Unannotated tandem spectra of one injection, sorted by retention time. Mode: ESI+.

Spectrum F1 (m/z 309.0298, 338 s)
59.7637	7
63.8131	5
78.1398	7
82.5707	6
121.7961	6
168.7289	6
216.3107	7
217.0924	12
217.1149	13
309.0301	100

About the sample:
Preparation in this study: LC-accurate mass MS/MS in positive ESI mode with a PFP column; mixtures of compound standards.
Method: positive ESI, PFP column
Material: mixture of reference compounds (metabolites and exposome chemicals)
Run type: standard
Title: 2022 CASMI Contest - Raw Data
